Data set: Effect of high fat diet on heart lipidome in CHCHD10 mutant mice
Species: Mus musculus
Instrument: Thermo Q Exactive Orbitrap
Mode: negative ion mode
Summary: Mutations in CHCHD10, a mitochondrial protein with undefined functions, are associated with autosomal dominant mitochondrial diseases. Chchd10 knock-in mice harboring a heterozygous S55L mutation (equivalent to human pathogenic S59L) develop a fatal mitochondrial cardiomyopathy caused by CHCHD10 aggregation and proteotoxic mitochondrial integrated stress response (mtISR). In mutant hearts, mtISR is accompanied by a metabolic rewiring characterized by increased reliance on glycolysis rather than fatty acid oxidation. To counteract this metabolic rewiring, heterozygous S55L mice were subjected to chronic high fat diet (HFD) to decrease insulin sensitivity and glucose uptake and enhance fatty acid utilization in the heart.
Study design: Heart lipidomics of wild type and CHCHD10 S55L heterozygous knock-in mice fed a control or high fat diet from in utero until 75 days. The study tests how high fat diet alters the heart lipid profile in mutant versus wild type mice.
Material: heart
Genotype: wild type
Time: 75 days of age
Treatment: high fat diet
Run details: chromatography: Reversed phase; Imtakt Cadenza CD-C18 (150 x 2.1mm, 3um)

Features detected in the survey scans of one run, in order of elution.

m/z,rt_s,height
376.9942,120,1.8e5
455.1021,120,1.7e5
547.9260,120,1.6e5
228.0637,120,1.5e5
310.1259,120,1.5e5
396.0186,120,1.4e5
846.9746,120,1.4e5
781.0377,120,1.4e5
761.9150,120,1.3e5
472.0135,120,1.3e5
721.0998,120,1.3e5
654.9041,120,1.2e5
341.0062,120,1.2e5
446.0847,120,1.2e5
635.0248,120,1.1e5
295.0656,120,1.0e5
295.0009,120,1.0e5
652.1019,120,9.0e4
496.8439,120,8.2e4
296.0212,121,2.5e5
335.0612,121,2.5e5
295.9848,121,2.2e5
308.0991,121,1.8e5
362.1206,121,1.7e5
221.9843,121,1.3e5
315.0717,121,1.1e5
596.0855,121,1.1e5
291.0063,121,1.1e5
672.9406,121,8.9e4
639.2992,121,8.8e4
395.1322,122,4.7e5
289.0680,122,4.5e5
316.0344,122,3.1e5
298.0239,122,2.9e5
372.1049,122,2.4e5
462.1920,122,1.3e5
265.0199,122,1.1e5
326.1257,122,1.0e5
397.1591,122,9.9e4
390.1157,122,7.7e4
327.9277,122,7.5e4
365.0506,122,6.9e4
287.0019,123,2.9e5
228.9935,123,1.8e5
248.0401,123,1.4e5
306.0581,123,8.7e4
598.2462,123,8.3e4
364.0667,123,7.0e4
785.1539,123,6.9e4
319.0784,123,6.7e4
415.0472,123,5.2e4
269.0880,124,4.6e5
281.0515,124,4.5e5
512.2688,124,1.4e5
249.0616,124,1.3e5
485.2004,124,1.2e5
462.1735,124,8.7e4
237.0616,124,6.8e4
307.0807,124,5.2e4
292.0361,124,5.0e4
613.1406,124,4.5e4
460.1764,124,4.2e4
644.9593,124,3.7e4
263.0410,126,3.5e5
332.0965,126,2.5e5
408.0969,126,2.5e5
273.0496,126,1.5e5
392.1202,126,1.2e5
257.0758,126,1.0e5
361.0891,126,8.8e4
363.0547,126,6.4e4
384.1147,126,6.1e4
400.0067,126,4.4e4
407.1003,126,4.3e4
286.0911,126,4.0e4
398.1665,126,3.7e4
231.0319,127,4.7e5
236.0211,127,2.9e5
343.1180,127,2.9e5
276.0775,127,2.0e5
363.1110,127,1.7e5
224.9574,127,1.6e5
474.0437,127,1.5e5
258.0499,127,1.5e5
347.0784,127,1.1e5
245.0482,127,9.6e4
454.1390,127,8.6e4
316.1211,127,7.7e4
274.0338,127,7.0e4
321.0638,127,6.9e4
309.0464,127,6.7e4
437.2143,127,6.3e4
346.0910,127,6.0e4
341.0799,127,5.1e4
625.0557,127,3.8e4
250.1298,127,3.8e4
431.1411,127,3.6e4
662.1030,127,3.4e4
219.0147,128,1.6e5
359.1251,128,1.5e5
201.0382,128,1.4e5
342.0880,128,1.2e5
458.0702,128,7.3e4
254.0802,128,5.8e4
386.1145,128,5.1e4
219.0100,128,4.6e4
289.0378,128,4.5e4
612.1488,128,4.2e4
218.9825,128,4.1e4
542.8710,128,3.4e4
331.0845,129,1.7e5
498.2900,129,1.4e5
330.0884,129,5.5e4
574.0604,129,4.1e4
221.0125,129,3.8e4
323.0986,130,3.2e5
324.1455,130,7.1e4
349.0951,130,3.8e4
269.0437,131,2.1e5
261.1346,131,1.9e5
233.0669,131,1.3e5
279.0726,131,9.6e4
464.1834,131,4.0e4
616.2921,133,3.4e4
598.2467,134,8.6e4
639.3005,135,7.6e4
298.9434,135,6.9e4
582.2729,135,4.6e4
677.2558,135,4.3e4
313.1202,137,9.9e4
659.3959,139,7.4e4
241.0733,141,3.7e4
329.1150,142,8.6e4
341.1155,146,4.5e4
376.9696,150,3.7e4
242.1768,156,1.6e5
498.2907,156,1.4e5
497.1685,156,5.8e4
447.1353,158,8.6e4
355.1229,159,3.3e4
329.2341,162,2.6e5
376.1774,163,8.2e4
327.2185,169,1.0e5
407.2814,173,3.6e4
453.2869,174,4.9e4
581.2421,193,5.3e4
488.2385,196,8.6e4
375.1640,196,7.1e4
785.4752,197,4.3e5
499.2602,197,2.7e5
464.2770,197,1.7e5
466.0160,197,5.3e4
700.4375,197,3.6e4
472.2225,199,1.7e5
686.4224,200,3.6e4
333.1538,205,7.9e4
581.2680,205,4.4e4
267.1970,205,4.1e4
407.2813,206,3.3e4
329.0477,207,3.6e5
392.0435,207,9.3e4
365.0242,207,6.6e4
375.0531,208,1.6e5
581.2422,213,1.7e5
243.1969,218,7.2e4
432.2974,219,6.7e4
431.1848,226,2.5e5
448.1752,226,1.2e5
421.1562,226,8.0e4
311.2235,229,1.3e5
563.2575,236,4.8e4
382.1314,236,3.7e4
350.1262,237,9.8e4
583.2838,237,4.7e4
537.2417,239,7.4e4
269.2128,245,1.2e5
458.3136,245,1.0e5
390.2408,250,9.0e4
581.2420,257,4.9e4
568.2695,258,1.5e5
309.2079,260,5.5e4
295.2284,262,1.4e5
484.3291,262,1.2e5
539.2573,262,8.9e4
609.2996,262,7.0e4
304.9148,263,3.3e4
563.2574,269,4.4e4
396.1469,271,1.0e5
239.1658,271,8.4e4
544.2693,271,4.0e4
431.1291,273,3.3e4
309.1750,274,1.1e5
379.1569,274,7.5e4
595.2905,274,5.8e4
279.1641,276,1.1e5
215.1656,276,6.8e4
555.2741,278,4.3e4
315.2546,279,4.4e4
589.2734,281,9.4e4
227.2021,282,4.8e4
